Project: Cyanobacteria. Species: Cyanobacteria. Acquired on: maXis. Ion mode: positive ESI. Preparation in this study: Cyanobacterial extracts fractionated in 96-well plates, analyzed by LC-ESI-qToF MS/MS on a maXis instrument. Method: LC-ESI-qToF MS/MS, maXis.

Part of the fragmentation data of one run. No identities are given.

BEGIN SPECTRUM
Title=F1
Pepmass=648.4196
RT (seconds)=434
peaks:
648.4175 | 1.000
362.1921 | 0.145
394.2209 | 0.142
262.1413 | 0.107
363.1916 | 0.101
210.1493 | 0.076
395.2217 | 0.055
489.2907 | 0.045
232.1338 | 0.025
240.0926 | 0.025
END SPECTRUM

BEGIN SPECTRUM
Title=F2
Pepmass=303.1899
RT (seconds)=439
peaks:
303.1892 | 1.000
214.2239 | 0.100
258.1027 | 0.087
279.1154 | 0.087
237.1055 | 0.081
301.1495 | 0.081
293.1295 | 0.069
287.1089 | 0.068
119.0851 | 0.066
300.3326 | 0.060
END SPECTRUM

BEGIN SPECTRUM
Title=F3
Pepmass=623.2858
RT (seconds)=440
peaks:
623.2826 | 1.000
561.2469 | 0.346
562.2535 | 0.184
210.1481 | 0.128
563.2661 | 0.115
559.3130 | 0.104
620.4351 | 0.083
211.1489 | 0.063
533.2545 | 0.061
559.8120 | 0.061
END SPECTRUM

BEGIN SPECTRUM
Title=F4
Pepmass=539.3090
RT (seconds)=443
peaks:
539.3070 | 1.000
403.2564 | 0.171
513.1067 | 0.130
316.1821 | 0.118
507.9969 | 0.116
265.9735 | 0.108
131.0483 | 0.104
480.4832 | 0.100
403.2907 | 0.098
482.1949 | 0.096
END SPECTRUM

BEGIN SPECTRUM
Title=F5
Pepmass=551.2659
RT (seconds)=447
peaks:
551.2648 | 1.000
463.2094 | 0.227
461.2340 | 0.093
533.2547 | 0.084
505.2422 | 0.074
449.1894 | 0.064
462.2812 | 0.059
464.2191 | 0.050
493.2523 | 0.049
523.2645 | 0.046
END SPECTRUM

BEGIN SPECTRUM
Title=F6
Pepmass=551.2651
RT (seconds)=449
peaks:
551.2643 | 1.000
463.2116 | 0.138
461.2343 | 0.070
464.2125 | 0.055
523.2667 | 0.051
524.2787 | 0.048
462.2303 | 0.047
548.8514 | 0.047
526.9997 | 0.039
450.2397 | 0.038
END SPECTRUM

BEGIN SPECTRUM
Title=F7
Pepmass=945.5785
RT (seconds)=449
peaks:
945.5742 | 1.000
691.3782 | 0.545
591.3226 | 0.526
943.9873 | 0.345
592.3286 | 0.250
818.4767 | 0.215
692.3845 | 0.173
819.4772 | 0.142
210.1502 | 0.138
383.2899 | 0.119
END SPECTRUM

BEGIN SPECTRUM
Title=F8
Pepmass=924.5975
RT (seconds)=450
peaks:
922.0114 | 1.000
923.0115 | 0.254
210.1486 | 0.202
750.4509 | 0.192
778.4802 | 0.155
478.2431 | 0.100
211.1520 | 0.090
752.4573 | 0.075
751.4546 | 0.069
779.4857 | 0.064
END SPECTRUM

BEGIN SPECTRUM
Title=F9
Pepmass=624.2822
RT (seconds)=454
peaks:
624.2791 | 1.000
606.2687 | 0.726
607.2708 | 0.253
546.2534 | 0.181
501.2297 | 0.157
561.2556 | 0.142
503.2387 | 0.136
547.2488 | 0.120
465.2279 | 0.119
518.2605 | 0.098
END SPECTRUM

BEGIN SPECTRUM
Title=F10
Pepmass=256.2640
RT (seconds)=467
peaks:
256.2627 | 1.000
178.9814 | 0.062
207.1751 | 0.062
158.9278 | 0.061
102.0921 | 0.053
166.9014 | 0.053
123.1152 | 0.052
197.9906 | 0.049
229.1412 | 0.047
115.8797 | 0.044
END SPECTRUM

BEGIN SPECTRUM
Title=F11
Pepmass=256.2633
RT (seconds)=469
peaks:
256.2623 | 1.000
254.0961 | 0.065
212.1392 | 0.064
137.1038 | 0.060
161.1358 | 0.058
151.0074 | 0.057
159.1235 | 0.056
191.1788 | 0.051
145.9822 | 0.050
127.1469 | 0.048
END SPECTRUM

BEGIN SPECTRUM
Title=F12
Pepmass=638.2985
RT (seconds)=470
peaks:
620.2877 | 1.000
621.2872 | 0.519
544.2667 | 0.453
638.2953 | 0.380
501.2289 | 0.323
561.2625 | 0.256
465.2189 | 0.239
226.9502 | 0.168
545.2682 | 0.163
558.2253 | 0.130
END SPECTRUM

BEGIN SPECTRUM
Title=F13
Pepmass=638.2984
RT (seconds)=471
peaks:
620.2874 | 1.000
621.2888 | 0.461
638.2968 | 0.375
544.2670 | 0.269
501.2259 | 0.163
561.2688 | 0.141
532.2699 | 0.137
622.2913 | 0.130
562.2779 | 0.112
545.2767 | 0.087
END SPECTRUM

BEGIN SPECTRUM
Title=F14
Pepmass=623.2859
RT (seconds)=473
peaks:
561.2483 | 1.000
623.2871 | 0.885
562.2520 | 0.531
518.2663 | 0.159
533.2542 | 0.141
563.2587 | 0.133
552.2690 | 0.131
534.2482 | 0.128
517.2548 | 0.120
478.2320 | 0.107
END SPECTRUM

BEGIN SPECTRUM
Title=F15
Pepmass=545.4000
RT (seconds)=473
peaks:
545.4062 | 1.000
156.1364 | 0.153
513.7701 | 0.145
480.9156 | 0.109
514.6141 | 0.109
431.8372 | 0.094
209.0777 | 0.090
498.4928 | 0.090
475.7965 | 0.086
499.3508 | 0.086
END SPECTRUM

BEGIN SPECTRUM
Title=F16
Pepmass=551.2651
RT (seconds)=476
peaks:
551.2660 | 1.000
533.2483 | 0.205
549.2430 | 0.156
479.2408 | 0.124
449.3658 | 0.118
463.2189 | 0.116
461.2215 | 0.112
523.2667 | 0.112
451.1522 | 0.108
528.9967 | 0.104
END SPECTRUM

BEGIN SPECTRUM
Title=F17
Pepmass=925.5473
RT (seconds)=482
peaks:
922.0074 | 1.000
923.0132 | 0.382
790.0000 | 0.102
924.0125 | 0.085
157.1437 | 0.069
821.7359 | 0.068
925.5430 | 0.067
211.1576 | 0.063
877.3199 | 0.059
226.9558 | 0.055
END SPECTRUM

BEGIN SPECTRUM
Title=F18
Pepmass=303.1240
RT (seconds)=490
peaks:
251.1171 | 1.000
236.0947 | 0.138
243.0976 | 0.086
259.1169 | 0.080
289.1288 | 0.077
303.1214 | 0.074
250.1117 | 0.071
301.1380 | 0.070
252.1094 | 0.068
229.0828 | 0.057
END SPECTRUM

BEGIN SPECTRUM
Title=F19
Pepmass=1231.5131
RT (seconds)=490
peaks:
623.2488 | 1.000
624.2531 | 0.413
609.2675 | 0.261
610.2755 | 0.191
625.2553 | 0.125
1227.8113 | 0.106
607.2472 | 0.088
536.2527 | 0.077
611.2865 | 0.073
626.2928 | 0.069
END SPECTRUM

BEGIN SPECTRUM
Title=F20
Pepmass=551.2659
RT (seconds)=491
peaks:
551.2635 | 1.000
533.2531 | 0.257
534.2516 | 0.126
523.2603 | 0.099
435.2283 | 0.089
460.2254 | 0.082
433.2302 | 0.076
421.2318 | 0.072
423.2356 | 0.069
477.2702 | 0.065
END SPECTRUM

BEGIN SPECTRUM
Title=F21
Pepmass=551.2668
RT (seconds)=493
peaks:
551.2620 | 1.000
533.2510 | 0.249
549.2445 | 0.106
534.2562 | 0.104
460.2373 | 0.089
461.2412 | 0.072
477.2783 | 0.069
463.2101 | 0.063
535.2702 | 0.059
433.2375 | 0.056
END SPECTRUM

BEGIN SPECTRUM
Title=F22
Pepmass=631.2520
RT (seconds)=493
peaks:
628.2734 | 1.000
627.2701 | 0.272
631.2458 | 0.238
629.2760 | 0.169
539.2578 | 0.094
453.2198 | 0.091
495.2627 | 0.087
362.9324 | 0.086
466.2245 | 0.071
467.2337 | 0.071
END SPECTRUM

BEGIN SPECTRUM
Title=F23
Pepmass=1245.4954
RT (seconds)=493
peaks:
625.2649 | 1.000
626.2682 | 0.366
623.2484 | 0.182
627.2686 | 0.073
624.2509 | 0.058
538.2503 | 0.048
607.2477 | 0.026
END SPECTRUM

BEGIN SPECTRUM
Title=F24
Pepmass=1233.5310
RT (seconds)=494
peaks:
625.2661 | 1.000
609.2701 | 0.486
626.2678 | 0.459
610.2703 | 0.224
607.2568 | 0.182
627.2763 | 0.124
608.2637 | 0.078
611.2704 | 0.076
1229.8390 | 0.067
1157.7891 | 0.059
END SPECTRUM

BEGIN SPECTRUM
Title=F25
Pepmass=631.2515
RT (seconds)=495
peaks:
628.2731 | 1.000
627.2709 | 0.557
629.2760 | 0.382
568.2542 | 0.255
541.2663 | 0.206
631.2508 | 0.198
540.2609 | 0.167
628.3627 | 0.113
362.9269 | 0.104
537.2312 | 0.104
END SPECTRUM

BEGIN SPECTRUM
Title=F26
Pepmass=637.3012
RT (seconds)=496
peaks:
637.3028 | 1.000
561.2483 | 0.642
562.2515 | 0.330
563.2569 | 0.179
343.2208 | 0.155
546.2598 | 0.119
634.4200 | 0.107
515.2427 | 0.102
519.2656 | 0.094
518.2718 | 0.093
END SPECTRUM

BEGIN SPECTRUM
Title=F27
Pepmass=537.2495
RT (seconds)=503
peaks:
537.2493 | 1.000
478.2353 | 0.226
493.2615 | 0.201
495.2693 | 0.083
477.2387 | 0.081
519.2457 | 0.076
534.4323 | 0.076
210.1525 | 0.074
502.2903 | 0.074
479.2408 | 0.069
END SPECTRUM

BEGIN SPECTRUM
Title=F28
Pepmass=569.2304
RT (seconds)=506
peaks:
569.2263 | 1.000
559.7130 | 0.104
430.9894 | 0.088
483.8835 | 0.088
235.1361 | 0.087
158.9636 | 0.085
389.1711 | 0.078
294.9522 | 0.070
372.8399 | 0.070
404.1862 | 0.066
END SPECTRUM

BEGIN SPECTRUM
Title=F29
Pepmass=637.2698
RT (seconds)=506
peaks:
637.2678 | 1.000
492.2089 | 0.222
491.2098 | 0.215
536.2445 | 0.212
537.2465 | 0.208
477.2317 | 0.166
226.9529 | 0.133
519.2364 | 0.129
535.2468 | 0.124
430.9055 | 0.108
END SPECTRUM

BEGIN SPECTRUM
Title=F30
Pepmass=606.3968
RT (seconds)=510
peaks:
591.2598 | 1.000
592.2659 | 0.573
559.2303 | 0.548
606.3962 | 0.509
531.2388 | 0.479
515.2544 | 0.455
603.4116 | 0.388
516.2481 | 0.373
549.2532 | 0.354
550.2628 | 0.251
END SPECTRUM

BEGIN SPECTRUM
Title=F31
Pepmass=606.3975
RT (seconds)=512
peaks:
559.2260 | 1.000
591.2630 | 0.925
606.3979 | 0.751
603.4420 | 0.736
531.2334 | 0.547
592.2603 | 0.518
515.2432 | 0.438
550.2595 | 0.368
512.3048 | 0.303
471.8496 | 0.274
END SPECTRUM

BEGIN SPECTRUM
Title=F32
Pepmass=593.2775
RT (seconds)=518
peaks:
593.2737 | 1.000
533.2567 | 0.349
591.2620 | 0.248
474.2350 | 0.196
591.3693 | 0.158
462.2280 | 0.151
205.0824 | 0.109
590.3950 | 0.107
591.3141 | 0.105
210.1526 | 0.099
END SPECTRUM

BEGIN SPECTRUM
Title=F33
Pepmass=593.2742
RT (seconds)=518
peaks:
593.2764 | 1.000
533.2557 | 0.197
591.2614 | 0.069
534.2568 | 0.054
460.2235 | 0.050
561.2529 | 0.046
535.2640 | 0.035
459.2119 | 0.032
533.9035 | 0.031
492.2362 | 0.030
END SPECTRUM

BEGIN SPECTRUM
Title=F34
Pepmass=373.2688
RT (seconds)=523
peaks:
373.2693 | 1.000
304.2568 | 0.088
326.1042 | 0.083
270.3243 | 0.072
353.1534 | 0.067
364.1327 | 0.067
291.0988 | 0.062
267.2538 | 0.061
176.1936 | 0.059
360.8209 | 0.056
END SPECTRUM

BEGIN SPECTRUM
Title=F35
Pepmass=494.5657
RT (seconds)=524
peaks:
494.5648 | 1.000
226.9503 | 0.451
288.9204 | 0.226
491.3953 | 0.168
492.3833 | 0.117
154.0850 | 0.098
156.1523 | 0.094
373.2127 | 0.092
384.2357 | 0.090
220.9548 | 0.086
END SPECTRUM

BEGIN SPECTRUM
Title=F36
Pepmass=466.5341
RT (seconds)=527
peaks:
466.5356 | 1.000
257.1000 | 0.094
177.1144 | 0.087
430.2711 | 0.070
408.2983 | 0.066
449.1889 | 0.066
450.3901 | 0.049
END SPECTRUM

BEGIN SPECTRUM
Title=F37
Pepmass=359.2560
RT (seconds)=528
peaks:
359.2549 | 1.000
279.1990 | 0.141
158.9604 | 0.105
201.0381 | 0.089
341.3196 | 0.087
343.2307 | 0.083
357.2500 | 0.079
189.0866 | 0.077
297.2265 | 0.077
301.2143 | 0.077
END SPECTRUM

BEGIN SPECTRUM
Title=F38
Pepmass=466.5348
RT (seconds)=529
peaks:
466.5367 | 1.000
301.2167 | 0.109
188.1026 | 0.080
401.2947 | 0.073
292.2583 | 0.071
115.9676 | 0.070
242.2825 | 0.065
293.2561 | 0.063
407.3739 | 0.061
448.3162 | 0.061
END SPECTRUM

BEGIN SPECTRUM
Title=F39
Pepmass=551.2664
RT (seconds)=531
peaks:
551.2649 | 1.000
463.2158 | 0.153
313.2036 | 0.130
448.2627 | 0.120
507.2633 | 0.119
509.2950 | 0.099
549.2867 | 0.093
254.2863 | 0.085
464.2081 | 0.085
526.3143 | 0.079
END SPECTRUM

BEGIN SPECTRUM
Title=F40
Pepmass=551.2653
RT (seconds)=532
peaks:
551.2650 | 1.000
549.2901 | 0.092
521.2466 | 0.087
549.3455 | 0.087
435.2451 | 0.085
529.5063 | 0.073
324.6682 | 0.072
156.1373 | 0.069
449.1926 | 0.069
507.2686 | 0.068
END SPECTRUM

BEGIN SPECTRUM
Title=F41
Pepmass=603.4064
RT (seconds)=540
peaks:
533.2524 | 1.000
603.4009 | 0.512
460.2242 | 0.422
491.2448 | 0.398
535.2663 | 0.343
561.2350 | 0.337
518.7397 | 0.301
594.7793 | 0.295
546.7181 | 0.289
459.1776 | 0.277
END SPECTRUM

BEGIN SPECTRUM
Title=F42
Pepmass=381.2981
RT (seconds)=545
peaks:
381.2969 | 1.000
243.9361 | 0.070
109.1083 | 0.042
364.2276 | 0.041
152.0975 | 0.040
226.9649 | 0.038
232.1302 | 0.037
378.2780 | 0.035
302.1807 | 0.032
332.2246 | 0.032
END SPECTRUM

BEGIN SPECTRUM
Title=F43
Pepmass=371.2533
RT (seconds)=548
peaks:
371.2541 | 1.000
327.2631 | 0.235
352.3214 | 0.137
368.3122 | 0.096
328.2688 | 0.095
353.3141 | 0.046
315.0963 | 0.039
302.1911 | 0.039
325.2636 | 0.036
327.2049 | 0.035
END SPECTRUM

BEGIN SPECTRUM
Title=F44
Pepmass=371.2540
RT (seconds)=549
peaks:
371.2528 | 1.000
327.2621 | 0.257
369.3160 | 0.065
328.2645 | 0.062
368.3131 | 0.038
329.7549 | 0.025
369.2547 | 0.025
216.9314 | 0.021
352.3230 | 0.021
355.7873 | 0.020
END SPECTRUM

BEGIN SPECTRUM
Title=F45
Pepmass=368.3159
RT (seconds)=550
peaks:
368.3172 | 1.000
327.2646 | 0.954
239.0831 | 0.123
352.3153 | 0.123
355.2694 | 0.121
299.2606 | 0.097
318.2341 | 0.097
352.3904 | 0.097
291.7271 | 0.093
321.2449 | 0.093
END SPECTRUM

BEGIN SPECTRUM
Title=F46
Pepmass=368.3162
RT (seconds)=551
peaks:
368.3152 | 1.000
327.2602 | 0.766
352.3221 | 0.567
327.7559 | 0.323
263.2666 | 0.239
351.2632 | 0.214
140.0698 | 0.199
317.1735 | 0.199
177.8114 | 0.194
267.1431 | 0.194
END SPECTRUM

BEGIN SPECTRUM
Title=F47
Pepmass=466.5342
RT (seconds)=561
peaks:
466.5349 | 1.000
382.9687 | 0.033
349.8846 | 0.031
420.3867 | 0.030
300.9297 | 0.030
291.8974 | 0.029
327.2590 | 0.028
447.2122 | 0.028
464.5152 | 0.028
226.9481 | 0.028
END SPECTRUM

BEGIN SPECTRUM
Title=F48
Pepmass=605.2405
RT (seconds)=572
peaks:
605.2391 | 1.000
446.2488 | 0.149
502.2360 | 0.138
603.4185 | 0.124
226.9493 | 0.113
474.2401 | 0.107
210.1466 | 0.096
490.2430 | 0.091
461.2292 | 0.085
292.7754 | 0.077
END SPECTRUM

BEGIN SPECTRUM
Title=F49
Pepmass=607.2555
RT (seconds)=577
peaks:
607.2546 | 1.000
492.2119 | 0.118
547.2326 | 0.094
491.2095 | 0.092
502.2307 | 0.073
503.2401 | 0.072
603.3938 | 0.072
548.2262 | 0.070
605.2412 | 0.066
485.2243 | 0.064
END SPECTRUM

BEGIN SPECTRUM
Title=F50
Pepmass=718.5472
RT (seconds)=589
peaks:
542.5157 | 1.000
718.5405 | 0.643
524.4995 | 0.628
256.2625 | 0.431
238.2542 | 0.388
525.5056 | 0.262
506.4968 | 0.195
298.2740 | 0.167
544.5167 | 0.166
430.9314 | 0.143
END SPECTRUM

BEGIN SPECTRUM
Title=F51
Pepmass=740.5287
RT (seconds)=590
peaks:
740.5272 | 1.000
564.4952 | 0.324
565.5001 | 0.074
381.2985 | 0.067
566.5037 | 0.063
382.2910 | 0.052
738.5096 | 0.052
362.9253 | 0.049
514.2897 | 0.049
736.4853 | 0.041
END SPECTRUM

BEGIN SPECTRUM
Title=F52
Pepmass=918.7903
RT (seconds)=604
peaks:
677.9921 | 1.000
716.7974 | 0.960
226.9533 | 0.787
378.8352 | 0.773
853.4810 | 0.760
467.5566 | 0.720
565.9600 | 0.720
178.0874 | 0.693
162.0134 | 0.653
446.8917 | 0.653
END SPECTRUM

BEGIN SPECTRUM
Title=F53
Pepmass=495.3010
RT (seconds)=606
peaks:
495.2985 | 1.000
226.9502 | 0.090
362.9232 | 0.082
158.9633 | 0.052
492.5416 | 0.026
270.3143 | 0.023
430.9128 | 0.018
227.9530 | 0.017
238.9539 | 0.017
454.8030 | 0.017
END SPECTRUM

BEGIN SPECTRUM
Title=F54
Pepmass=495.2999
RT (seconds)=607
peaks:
495.3008 | 1.000
226.9528 | 0.289
493.5451 | 0.077
362.9254 | 0.061
381.2904 | 0.061
242.2822 | 0.053
493.2391 | 0.053
492.5403 | 0.039
158.9592 | 0.037
172.1069 | 0.034
END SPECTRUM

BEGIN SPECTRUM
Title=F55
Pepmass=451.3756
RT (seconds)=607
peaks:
451.3739 | 1.000
413.2628 | 0.075
192.1309 | 0.074
246.8389 | 0.065
259.0373 | 0.063
296.2901 | 0.057
314.8527 | 0.057
381.3063 | 0.054
200.1978 | 0.053
END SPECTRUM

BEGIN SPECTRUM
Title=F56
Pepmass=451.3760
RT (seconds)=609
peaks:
451.3740 | 1.000
381.2894 | 0.138
413.2664 | 0.071
448.7880 | 0.068
376.2951 | 0.052
327.1152 | 0.045
339.0105 | 0.045
375.9747 | 0.041
233.1778 | 0.040
368.9035 | 0.037
END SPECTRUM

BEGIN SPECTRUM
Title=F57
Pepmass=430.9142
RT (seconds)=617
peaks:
226.9519 | 1.000
320.8669 | 0.155
429.3169 | 0.136
294.9356 | 0.123
362.9286 | 0.119
393.3730 | 0.093
228.9540 | 0.090
158.9609 | 0.086
428.4225 | 0.071
311.2956 | 0.070
END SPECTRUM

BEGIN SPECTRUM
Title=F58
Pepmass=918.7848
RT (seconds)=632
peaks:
226.9538 | 1.000
362.9396 | 0.504
158.9741 | 0.455
782.7953 | 0.438
542.3798 | 0.413
906.8694 | 0.405
227.9539 | 0.388
243.9427 | 0.372
498.9190 | 0.372
310.8572 | 0.364
END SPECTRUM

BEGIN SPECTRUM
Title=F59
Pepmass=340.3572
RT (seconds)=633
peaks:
340.3569 | 1.000
338.3326 | 0.130
321.3187 | 0.055
269.2979 | 0.051
198.1754 | 0.048
252.9932 | 0.048
116.1068 | 0.046
218.0206 | 0.046
209.1870 | 0.042
233.2264 | 0.042
END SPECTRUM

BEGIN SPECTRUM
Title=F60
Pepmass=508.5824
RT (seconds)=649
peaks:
508.5820 | 1.000
441.3008 | 0.186
306.8981 | 0.150
506.5632 | 0.136
474.3036 | 0.094
213.1026 | 0.087
272.8236 | 0.080
499.3502 | 0.075
240.2634 | 0.071
371.2580 | 0.070
END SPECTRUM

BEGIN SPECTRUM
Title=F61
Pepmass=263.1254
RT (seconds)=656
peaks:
263.1241 | 1.000
261.1318 | 0.397
242.8677 | 0.070
230.8795 | 0.055
261.0301 | 0.055
244.8757 | 0.052
182.9435 | 0.050
261.2070 | 0.049
161.1154 | 0.048
211.8405 | 0.048
END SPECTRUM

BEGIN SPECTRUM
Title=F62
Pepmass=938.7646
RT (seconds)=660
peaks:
226.9511 | 1.000
362.9336 | 0.133
369.1940 | 0.129
498.8879 | 0.115
788.8157 | 0.111
566.8843 | 0.109
243.9456 | 0.097
174.9568 | 0.095
508.2850 | 0.089
935.8245 | 0.089
END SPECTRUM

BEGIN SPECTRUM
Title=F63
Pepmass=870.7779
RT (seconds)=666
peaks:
226.9504 | 1.000
566.8855 | 0.239
430.9055 | 0.194
158.9640 | 0.192
362.9209 | 0.192
770.8717 | 0.173
176.1565 | 0.123
866.4056 | 0.120
867.5757 | 0.120
498.9032 | 0.114
END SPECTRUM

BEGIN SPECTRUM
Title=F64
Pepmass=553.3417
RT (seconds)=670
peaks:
497.2779 | 1.000
498.2811 | 0.523
441.2116 | 0.140
499.3011 | 0.131
499.2729 | 0.128
551.3521 | 0.107
275.1296 | 0.096
441.3035 | 0.091
140.0840 | 0.085
301.2094 | 0.066
END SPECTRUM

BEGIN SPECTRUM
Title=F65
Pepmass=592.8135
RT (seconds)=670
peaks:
497.2757 | 1.000
498.2786 | 0.257
226.9489 | 0.182
554.3461 | 0.152
590.6232 | 0.140
388.8438 | 0.127
457.8304 | 0.119
553.3389 | 0.113
298.9132 | 0.111
320.8649 | 0.102
END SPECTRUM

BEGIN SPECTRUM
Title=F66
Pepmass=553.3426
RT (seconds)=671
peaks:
497.2791 | 1.000
498.2835 | 0.544
441.2187 | 0.182
499.2868 | 0.113
158.9653 | 0.077
515.2924 | 0.075
551.3619 | 0.073
184.8952 | 0.071
442.2250 | 0.071
496.4637 | 0.056
END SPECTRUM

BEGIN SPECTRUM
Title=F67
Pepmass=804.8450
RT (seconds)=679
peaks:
226.9507 | 1.000
362.9265 | 0.268
498.9046 | 0.263
146.1170 | 0.249
430.9140 | 0.183
634.8746 | 0.181
158.9681 | 0.153
294.9474 | 0.124
566.8835 | 0.119
687.4612 | 0.117
END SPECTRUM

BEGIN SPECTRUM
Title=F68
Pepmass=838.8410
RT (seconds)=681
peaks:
226.9506 | 1.000
566.8861 | 0.368
702.8676 | 0.362
362.9252 | 0.328
634.8749 | 0.219
227.9591 | 0.161
498.9000 | 0.151
430.9145 | 0.148
158.9644 | 0.119
567.8890 | 0.096
END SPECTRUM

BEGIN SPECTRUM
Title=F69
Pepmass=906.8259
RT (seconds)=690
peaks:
226.9511 | 1.000
362.9270 | 0.540
770.8535 | 0.523
430.9112 | 0.426
702.8636 | 0.413
566.8834 | 0.356
634.8750 | 0.288
771.8672 | 0.214
158.9632 | 0.212
553.4606 | 0.191
END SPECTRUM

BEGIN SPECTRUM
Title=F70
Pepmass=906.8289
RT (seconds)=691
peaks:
226.9515 | 1.000
362.9259 | 0.386
702.8641 | 0.338
770.8513 | 0.315
634.8722 | 0.286
566.8837 | 0.282
294.9361 | 0.213
430.9125 | 0.198
499.8946 | 0.180
838.8295 | 0.178
END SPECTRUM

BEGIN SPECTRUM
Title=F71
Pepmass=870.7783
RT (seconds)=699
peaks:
226.9513 | 1.000
430.9157 | 0.318
566.8871 | 0.293
362.9314 | 0.200
634.8682 | 0.198
158.9616 | 0.178
868.5648 | 0.161
702.8638 | 0.130
216.9315 | 0.120
257.1155 | 0.112
END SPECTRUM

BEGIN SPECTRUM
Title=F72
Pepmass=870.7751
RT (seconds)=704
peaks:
226.9511 | 1.000
430.9125 | 0.336
362.9254 | 0.204
158.9654 | 0.182
566.8906 | 0.158
227.9562 | 0.115
432.9093 | 0.109
770.8425 | 0.105
664.7736 | 0.097
422.8709 | 0.095
END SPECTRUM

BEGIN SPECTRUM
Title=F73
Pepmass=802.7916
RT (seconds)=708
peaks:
226.9513 | 1.000
498.8997 | 0.379
362.9265 | 0.333
430.9146 | 0.323
158.9628 | 0.139
634.8718 | 0.128
753.2383 | 0.115
282.8622 | 0.110
516.8871 | 0.106
240.9365 | 0.104
END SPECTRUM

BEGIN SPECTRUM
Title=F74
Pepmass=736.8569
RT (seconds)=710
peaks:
226.9510 | 1.000
430.9142 | 0.429
362.9274 | 0.228
566.8906 | 0.111
381.2949 | 0.097
600.8229 | 0.086
734.6296 | 0.077
158.9652 | 0.076
200.9420 | 0.074
397.7935 | 0.074
END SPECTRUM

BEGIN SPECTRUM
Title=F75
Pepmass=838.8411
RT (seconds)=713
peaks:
226.9524 | 1.000
566.8834 | 0.522
430.9156 | 0.429
702.8654 | 0.377
362.9246 | 0.188
634.8762 | 0.177
158.9653 | 0.161
498.8966 | 0.161
567.8990 | 0.132
294.9355 | 0.123
END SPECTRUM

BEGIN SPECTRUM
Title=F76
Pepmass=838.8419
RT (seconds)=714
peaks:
226.9510 | 1.000
566.8891 | 0.241
702.8686 | 0.224
498.8965 | 0.191
362.9315 | 0.134
430.9123 | 0.109
770.8461 | 0.102
227.9529 | 0.099
634.8681 | 0.097
838.8400 | 0.095
END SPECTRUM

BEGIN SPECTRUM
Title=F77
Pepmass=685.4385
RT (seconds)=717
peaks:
685.4377 | 1.000
END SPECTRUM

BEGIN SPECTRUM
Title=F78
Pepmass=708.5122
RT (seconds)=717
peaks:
495.2654 | 1.000
708.5095 | 0.919
663.4520 | 0.529
551.3257 | 0.442
664.4551 | 0.333
496.2714 | 0.260
552.3312 | 0.248
607.3910 | 0.208
439.2053 | 0.142
665.4595 | 0.106
END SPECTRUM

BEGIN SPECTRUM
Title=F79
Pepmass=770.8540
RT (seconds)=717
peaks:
226.9519 | 1.000
498.9040 | 0.398
430.9138 | 0.306
566.8893 | 0.241
634.8779 | 0.175
158.9636 | 0.162
362.9246 | 0.134
449.8130 | 0.111
364.2469 | 0.104
108.0828 | 0.092
END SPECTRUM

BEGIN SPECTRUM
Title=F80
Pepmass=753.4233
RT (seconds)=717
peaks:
685.4351 | 1.000
686.4370 | 0.447
226.9507 | 0.133
687.4411 | 0.105
753.4158 | 0.081
430.9094 | 0.074
703.4423 | 0.069
688.4365 | 0.060
685.5091 | 0.057
683.9788 | 0.052
END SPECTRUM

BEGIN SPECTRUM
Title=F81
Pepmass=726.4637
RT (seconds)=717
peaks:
685.4363 | 1.000
686.4390 | 0.468
687.4406 | 0.102
END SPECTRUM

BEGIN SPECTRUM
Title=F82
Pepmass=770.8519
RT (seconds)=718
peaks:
226.9501 | 1.000
498.9023 | 0.533
362.9280 | 0.380
430.9121 | 0.327
566.8926 | 0.320
158.9658 | 0.314
108.0806 | 0.252
634.8804 | 0.188
227.9615 | 0.147
703.8677 | 0.133
END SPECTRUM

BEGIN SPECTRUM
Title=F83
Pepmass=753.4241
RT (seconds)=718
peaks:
685.4339 | 1.000
686.4374 | 0.248
753.4216 | 0.111
687.4435 | 0.105
158.9635 | 0.057
226.9527 | 0.050
727.4603 | 0.047
688.4490 | 0.033
292.9592 | 0.031
362.9245 | 0.029
END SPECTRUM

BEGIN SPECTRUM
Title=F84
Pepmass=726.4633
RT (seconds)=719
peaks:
685.4359 | 1.000
686.4390 | 0.435
687.4417 | 0.113
END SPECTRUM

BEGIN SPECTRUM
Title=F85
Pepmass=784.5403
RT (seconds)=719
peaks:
122.0961 | 1.000
685.4364 | 0.998
123.0937 | 0.521
226.9524 | 0.491
118.1228 | 0.380
686.4358 | 0.192
663.4560 | 0.177
107.0731 | 0.174
498.9032 | 0.172
687.4317 | 0.145
END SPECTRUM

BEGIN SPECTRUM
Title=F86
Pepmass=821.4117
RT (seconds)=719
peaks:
685.4363 | 1.000
686.4383 | 0.788
430.9133 | 0.126
687.4392 | 0.116
160.1134 | 0.112
158.9644 | 0.087
362.9347 | 0.078
157.0917 | 0.073
490.3007 | 0.068
328.9317 | 0.065
END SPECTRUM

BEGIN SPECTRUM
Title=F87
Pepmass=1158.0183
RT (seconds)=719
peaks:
494.5645 | 1.000
495.5685 | 0.530
226.9538 | 0.247
498.9066 | 0.132
496.5741 | 0.112
362.9287 | 0.109
1158.0126 | 0.079
685.4232 | 0.067
496.5362 | 0.059
1037.3911 | 0.059
END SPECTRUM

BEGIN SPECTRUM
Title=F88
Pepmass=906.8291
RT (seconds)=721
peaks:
226.9515 | 1.000
634.8721 | 0.541
430.9176 | 0.234
685.4277 | 0.202
498.9048 | 0.189
702.8665 | 0.183
566.8862 | 0.178
294.9344 | 0.159
362.9271 | 0.150
158.9655 | 0.139
END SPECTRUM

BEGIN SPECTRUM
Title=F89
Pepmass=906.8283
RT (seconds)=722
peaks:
226.9516 | 1.000
362.9271 | 0.381
702.8691 | 0.317
430.9115 | 0.304
634.8790 | 0.298
770.8597 | 0.243
635.8799 | 0.169
158.9648 | 0.168
498.9088 | 0.165
837.4857 | 0.143
END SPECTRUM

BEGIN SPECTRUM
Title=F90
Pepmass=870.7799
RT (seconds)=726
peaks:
226.9516 | 1.000
430.9183 | 0.384
566.8932 | 0.349
634.8751 | 0.312
158.9642 | 0.244
362.9261 | 0.203
294.9447 | 0.183
770.8413 | 0.135
498.9006 | 0.131
431.9137 | 0.124
END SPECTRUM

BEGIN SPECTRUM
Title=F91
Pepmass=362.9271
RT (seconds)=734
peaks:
226.9521 | 1.000
158.9657 | 0.991
133.0987 | 0.106
361.1937 | 0.102
54.0078 | 0.088
286.7180 | 0.084
360.1143 | 0.082
90.9758 | 0.080
360.3158 | 0.078
162.0161 | 0.071
END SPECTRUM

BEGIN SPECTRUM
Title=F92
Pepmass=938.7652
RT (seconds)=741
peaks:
226.9516 | 1.000
634.8750 | 0.490
430.9132 | 0.432
498.9028 | 0.410
566.8871 | 0.397
362.9264 | 0.275
158.9653 | 0.269
702.8654 | 0.191
770.8455 | 0.164
227.9511 | 0.156
END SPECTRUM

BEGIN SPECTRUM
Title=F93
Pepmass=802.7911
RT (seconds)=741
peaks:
226.9501 | 1.000
498.9031 | 0.674
362.9217 | 0.370
430.9110 | 0.366
158.9631 | 0.277
146.1168 | 0.253
566.8858 | 0.226
363.9290 | 0.184
634.8652 | 0.151
566.9337 | 0.113
END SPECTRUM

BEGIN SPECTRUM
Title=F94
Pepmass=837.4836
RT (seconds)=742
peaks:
226.9500 | 1.000
702.8563 | 0.341
362.9271 | 0.286
566.8859 | 0.248
430.9118 | 0.233
634.8682 | 0.173
498.8985 | 0.155
158.9616 | 0.149
583.2451 | 0.145
703.8598 | 0.111
END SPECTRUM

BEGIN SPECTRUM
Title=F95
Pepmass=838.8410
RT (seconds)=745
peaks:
226.9502 | 1.000
566.8889 | 0.595
362.9241 | 0.389
702.8610 | 0.276
430.9156 | 0.216
770.8572 | 0.170
158.9628 | 0.165
634.8727 | 0.165
294.9381 | 0.138
227.9527 | 0.131
END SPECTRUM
